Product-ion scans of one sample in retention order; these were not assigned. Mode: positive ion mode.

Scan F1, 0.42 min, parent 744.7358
m/z: 112.894 114.894 136.940 210.866 234.918 236.909 270.828 286.809 292.874 294.873 308.847 310.846 316.923 332.894 334.890 368.808 390.854 392.845 448.804 450.812 464.785 466.774 472.848 488.825 490.813 490.841 504.791 548.778 548.844 564.752 580.731 582.721 586.803 588.796 646.766 744.742
Rel. Int.: 1183 1367 2254 816 1898 1178 1180 1052 6171 4013 2326 2256 902 2213 1820 781 1477 1128 877 2292 781 3051 1520 2281 803 917 930 4287 849 4130 1479 875 2319 1382 3911 9999

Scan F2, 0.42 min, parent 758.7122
m/z: 112.894 136.940 210.870 218.943 234.915 268.831 284.806 292.876 300.948 308.849 316.919 332.894 334.889 366.810 382.772 398.915 414.898 464.784 480.753 480.915 488.826 496.899 514.885 528.842 562.757 562.922 578.713 578.748 578.894 578.926 586.795 594.877 610.844 628.810 660.739 758.708
Rel. Int.: 1498 1638 897 1149 3916 1542 2282 5131 1501 5043 4484 4494 803 783 1039 1306 1727 6567 2069 2396 2561 1517 948 1949 9086 1721 1157 3088 2134 783 1649 1172 1379 1355 5434 9999

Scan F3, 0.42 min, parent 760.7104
m/z: 112.897 136.939 218.940 234.916 270.824 284.802 286.803 292.874 294.871 308.850 310.845 310.859 316.918 318.923 332.897 368.860 384.776 390.851 406.813 414.902 464.782 466.781 482.760 488.828 562.753 564.755 580.729 580.905 586.807 588.801 604.772 662.731 662.787 678.716 700.745 760.715
Rel. Int.: 1334 1016 1061 2169 1251 1351 2286 2505 2759 3903 2519 1021 1199 1357 2069 2297 1826 947 829 926 2374 6557 2015 1369 1123 8378 4231 1493 1193 2087 839 4255 1462 888 1604 9999

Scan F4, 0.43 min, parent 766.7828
m/z: 112.897 136.940 210.873 218.942 234.916 292.875 308.850 316.920 332.892 334.889 374.882 390.850 406.827 414.898 416.896 430.866 472.855 488.827 496.900 504.785 504.816 512.870 514.873 528.849 530.841 570.830 586.805 594.890 602.783 610.850 612.845 626.824 628.816 668.812 708.819 766.786
Rel. Int.: 1042 1716 1064 1018 3542 9945 3506 3464 4216 939 462 1876 912 1465 509 923 5141 6347 886 606 420 1243 565 1153 964 6850 5351 648 357 1103 349 1117 833 4238 940 9999

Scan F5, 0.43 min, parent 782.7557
m/z: 112.896 136.940 210.873 218.942 234.916 292.876 308.849 310.849 316.920 332.894 390.851 406.821 414.894 430.867 488.826 504.802 512.874 528.849 586.804 602.778 610.853 626.822 684.785 782.755
Rel. Int.: 757 908 1216 463 2418 4826 6576 206 1601 3432 1509 1798 805 774 8588 3635 1265 717 9999 4877 1156 278 4482 9970

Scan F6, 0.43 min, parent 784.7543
m/z: 114.893 136.939 210.873 212.869 218.942 234.915 236.917 292.876 294.873 308.850 310.846 316.918 318.920 332.895 334.892 392.857 392.906 408.826 414.899 416.889 430.864 488.830 490.827 504.800 506.802 512.871 586.802 586.825 588.803 588.861 602.778 604.773 610.851 626.810 686.780 784.758
Rel. Int.: 603 1125 790 558 700 2627 710 2654 3291 2903 5092 1869 610 3164 1051 691 1653 1230 1352 630 536 2228 7709 691 3737 847 1361 666 9037 568 1146 4567 810 462 3479 9999

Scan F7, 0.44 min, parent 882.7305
m/z: 136.939 234.915 292.872 294.872 308.851 310.846 316.919 332.895 334.893 390.858 392.848 392.905 408.826 414.896 488.828 490.827 504.796 506.793 512.881 514.876 530.848 586.805 588.799 602.778 604.776 610.858 612.841 684.775 686.782 686.843 702.761 784.760 784.803 784.847 852.754 882.735
Rel. Int.: 572 1598 1152 1185 1783 1835 1025 2027 1016 494 550 861 818 702 1589 3579 546 2173 599 434 586 1044 4929 1278 2878 616 828 516 2878 584 821 4799 383 378 329 9999

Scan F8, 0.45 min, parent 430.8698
m/z: 136.941 234.917 332.893 430.869
Rel. Int.: 9999 9770 6396 1012

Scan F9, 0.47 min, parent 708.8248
m/z: 136.941 176.874 218.944 234.917 316.920 332.894 414.895 414.928 430.869 512.871 528.840 610.780 610.847 626.813 648.779 708.824
Rel. Int.: 2815 306 1882 6469 5629 6210 3330 201 792 8334 1171 325 9999 391 335 4113

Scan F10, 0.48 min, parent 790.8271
m/z: 136.939 176.873 178.884 218.941 234.919 300.945 308.860 316.919 332.893 336.873 340.882 394.826 398.923 414.892 414.906 414.924 425.129 430.869 436.843 496.885 496.906 512.870 528.848 534.838 544.749 592.853 594.878 605.554 610.855 610.883 632.797 692.735 692.860 692.883 730.761 790.827
Rel. Int.: 2131 486 622 1853 4348 1456 1400 9999 6767 244 613 528 2075 3371 1315 676 274 965 1041 1078 4653 8153 917 1075 310 485 7255 735 6098 879 334 525 6630 699 808 7885

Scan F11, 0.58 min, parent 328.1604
m/z: 57.072 88.081 98.988 121.064 133.077 143.014 144.000 209.116 237.109 244.104 244.155 245.091 275.199 293.215 310.154 311.220 311.267 328.160
Rel. Int.: 175 581 231 85 268 278 93 224 476 1329 121 1150 385 2459 272 819 410 9999

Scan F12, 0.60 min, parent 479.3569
m/z: 104.108 358.974 376.251 376.260 377.265 419.162 468.914 479.361
Rel. Int.: 9999 406 277 1038 416 1095 464 4609

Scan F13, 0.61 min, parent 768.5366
m/z: 376.259 393.286 751.509 768.535
Rel. Int.: 9999 6738 1293 1720

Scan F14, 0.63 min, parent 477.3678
m/z: 83.088 100.115 101.118 102.120 293.176 293.204 294.184 303.185 304.195 376.255 376.276 377.264 378.265 477.365
Rel. Int.: 70 462 209 100 94 94 95 134 106 480 391 1680 3332 9999

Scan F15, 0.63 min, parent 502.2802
m/z: 59.049 70.067 88.077 104.064 117.088 119.086 133.098 135.079 175.131 218.118 235.170 277.223 281.139 281.151 415.213 415.241 485.307 485.326 485.345 485.365 500.673 502.278
Rel. Int.: 117 187 2510 52 64 1209 117 363 112 100 182 226 114 114 1293 138 75 75 278 659 76 9999

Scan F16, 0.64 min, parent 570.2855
m/z: 116.968 134.979 152.990 195.036 376.264 570.285
Rel. Int.: 1296 226 232 9999 275 9564

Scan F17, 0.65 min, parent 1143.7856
m/z: 376.260 393.286 751.511 768.535 1143.784
Rel. Int.: 5620 9999 2539 7914 1960

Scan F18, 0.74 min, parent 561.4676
m/z: 71.090 85.102 104.107 169.192 175.122 184.072 186.179 186.223 195.032 295.021 309.012 367.230 376.259 376.283 399.252 441.194 501.206 501.341 543.333 544.376 544.399 561.471
Rel. Int.: 90 243 55 331 213 290 122 731 305 92 63 137 1515 121 419 75 479 120 125 83 531 9999

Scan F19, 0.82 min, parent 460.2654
m/z: 87.058 119.085 133.089 135.080 145.049 195.123 233.211 266.209 281.142 311.198 338.930 363.306 400.949 401.226 415.207 425.241 443.231 443.252 443.300
Rel. Int.: 350 6279 216 1999 226 393 573 306 1573 496 345 1639 939 752 9999 580 592 592 790

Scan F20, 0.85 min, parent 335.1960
m/z: 59.063 73.042 146.873 194.964 216.951 256.962 274.970 275.201 300.217 317.203 335.199
Rel. Int.: 1261 61 86 166 209 342 157 118 164 380 9999

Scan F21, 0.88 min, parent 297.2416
m/z: 55.057 67.057 69.073 71.086 79.055 81.072 83.088 93.070 95.085 107.085 109.100 116.969 121.101 123.114 135.117 141.125 145.099 147.115 149.023 149.096 149.131 150.026 153.127 169.123 169.158 183.138 209.155 233.228 243.212 251.237 261.223 278.328 279.232 279.291 281.052 297.239
Rel. Int.: 384 708 555 314 282 825 382 471 797 354 425 305 782 352 602 305 443 478 455 428 654 419 943 958 1274 4494 297 778 1115 2008 1197 343 9999 601 897 5688

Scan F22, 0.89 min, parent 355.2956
m/z: 59.062 104.083 136.946 149.147 190.905 196.920 233.117 294.928 295.018 295.025 295.207 337.122 338.219 355.293
Rel. Int.: 9999 289 529 276 313 238 259 777 291 486 648 415 208 5971

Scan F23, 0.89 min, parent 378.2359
m/z: 57.071 98.973 100.115 129.069 145.097 149.097 201.047 210.123 239.139 255.982 256.964 257.971 258.963 261.192 274.962 275.979 279.093 279.204 294.180 318.026 318.246 319.216 319.316 333.254 337.182 343.202 360.225 361.182 361.271 378.239
Rel. Int.: 330 222 610 450 257 186 821 626 157 1041 1938 1778 245 197 152 1164 7148 255 793 163 218 272 163 1206 373 395 231 212 232 9999

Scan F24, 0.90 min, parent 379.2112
m/z: 59.064 98.976 149.024 150.068 154.933 172.942 195.036 196.945 201.056 202.049 214.952 232.964 232.979 245.129 256.949 256.964 257.006 258.934 258.964 260.953 274.970 274.996 275.016 279.094 280.095 281.098 296.921 300.274 318.994 319.208 334.286 334.907 334.932 343.230 361.291 362.283
Rel. Int.: 2427 427 4135 601 610 746 727 1549 978 697 9999 936 468 384 491 516 1056 395 2541 817 508 356 1754 3098 5898 411 317 717 767 876 1570 449 337 341 350 1021

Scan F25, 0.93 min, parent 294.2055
m/z: 57.073 116.968 133.100 134.979 137.061 157.048 161.096 165.056 175.112 179.105 193.121 195.036 203.106 221.118 277.180 277.222 294.208
Rel. Int.: 321 4270 284 461 453 305 2790 1046 768 477 368 9999 1836 6498 1910 212 1994

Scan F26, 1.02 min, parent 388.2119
m/z: 83.087 88.076 89.061 100.118 105.033 111.041 129.051 133.094 163.077 177.107 195.031 239.967 243.209 371.219 371.317 388.215
Rel. Int.: 585 752 454 963 493 507 1457 925 2048 640 1344 745 750 3664 2163 9999

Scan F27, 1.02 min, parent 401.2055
m/z: 59.063 88.075 100.113 142.126 185.117 193.165 214.953 239.133 240.137 240.237 289.077 296.954 341.097 384.309 401.200
Rel. Int.: 6493 590 180 161 306 187 428 278 209 348 840 659 652 705 9999

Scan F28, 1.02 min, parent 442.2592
m/z: 58.066 59.063 83.087 100.112 119.088 248.197 265.155 300.277 322.140 323.239 348.298 359.904 382.279 442.258
Rel. Int.: 131 308 679 6513 188 180 187 149 206 309 214 435 224 9999

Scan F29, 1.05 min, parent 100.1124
m/z: 53.042 55.057 83.087 100.114
Rel. Int.: 423 9999 6782 5078

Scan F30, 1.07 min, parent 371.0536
m/z: 58.076 59.062 59.073 116.967 152.987 195.034 206.913 232.983 268.267 328.985 329.021 354.209 371.055
Rel. Int.: 353 9999 1959 5136 573 7582 666 1061 4121 1681 8197 436 8896

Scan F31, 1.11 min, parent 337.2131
m/z: 59.062 98.982 100.110 126.092 143.119 174.919 201.047 216.948 277.028 279.091 295.037 299.355 337.210
Rel. Int.: 8632 349 234 394 699 1391 995 1463 973 3418 1205 405 9999

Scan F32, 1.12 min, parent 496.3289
m/z: 86.097 87.099 89.068 124.998 184.073 185.075 186.076 195.037 258.108 259.115 283.171 311.256 397.205 436.156 478.312 479.401 496.328
Rel. Int.: 219 120 130 381 5317 2837 1992 168 110 111 401 121 171 143 834 263 9999

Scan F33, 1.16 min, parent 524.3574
m/z: 85.103 89.060 97.103 133.085 195.036 291.225 309.181 330.212 335.251 339.286 419.258 452.780 506.303 507.353 515.846 524.362
Rel. Int.: 323 1273 460 403 326 597 205 212 854 9999 954 496 787 525 265 6825

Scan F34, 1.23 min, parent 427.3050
m/z: 57.072 59.063 88.076 89.062 89.076 100.114 105.028 121.063 121.077 133.086 145.100 159.117 165.089 177.115 195.032 209.109 209.122 217.031 227.121 227.136 232.989 233.189 233.199 262.981 271.150 277.216 315.182 321.238 324.323 324.339 329.130 367.026 367.183 409.259 427.305
Rel. Int.: 350 931 163 312 197 255 107 472 127 715 168 88 268 355 413 184 218 102 175 105 371 495 106 282 115 1340 4318 187 355 188 189 266 266 211 9999

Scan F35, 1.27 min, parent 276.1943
m/z: 59.080 69.073 71.051 98.977 113.098 113.955 120.042 145.070 148.076 158.012 174.090 188.104 216.051 216.138 217.023 258.268 276.195
Rel. Int.: 202 219 2990 386 270 141 482 159 1078 331 434 293 242 6772 606 423 9999

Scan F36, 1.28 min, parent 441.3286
m/z: 59.063 100.112 195.036 321.209 380.956 383.297 420.986 441.332
Rel. Int.: 2447 322 1699 962 629 561 441 9999

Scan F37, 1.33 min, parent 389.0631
m/z: 116.968 134.978 195.036 371.053 389.065
Rel. Int.: 3112 436 9999 1959 755

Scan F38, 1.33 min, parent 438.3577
m/z: 55.061 59.064 60.064 83.087 100.113 116.970 133.084 149.024 177.108 195.036 227.208 239.150 244.266 256.973 318.181 339.189 421.348 438.360
Rel. Int.: 298 482 291 744 4692 488 723 612 100 1415 529 3484 2367 562 894 277 1940 9999

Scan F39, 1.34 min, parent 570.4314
m/z: 86.097 104.116 119.089 125.000 133.089 162.959 167.982 177.107 177.123 184.073 184.098 185.064 185.077 186.071 195.035 221.136 227.205 228.198 244.273 313.336 353.213 371.218 371.235 432.298 447.183 450.156 471.373 509.180 509.203 509.225 510.157 511.216 527.208 528.152 568.542 568.606
Rel. Int.: 550 302 216 829 2149 252 769 526 657 9999 604 941 2017 269 621 294 3372 224 309 350 371 653 2979 822 209 1887 858 223 669 669 447 1788 908 454 707 707

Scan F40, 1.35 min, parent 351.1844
m/z: 290.247 291.161 292.161 293.179 309.176
Rel. Int.: 319 9999 254 200 1717

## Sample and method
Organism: Homo sapiens
This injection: method: positive mode QTOF; material: cultured liver cells; strain: Huh-7
Title: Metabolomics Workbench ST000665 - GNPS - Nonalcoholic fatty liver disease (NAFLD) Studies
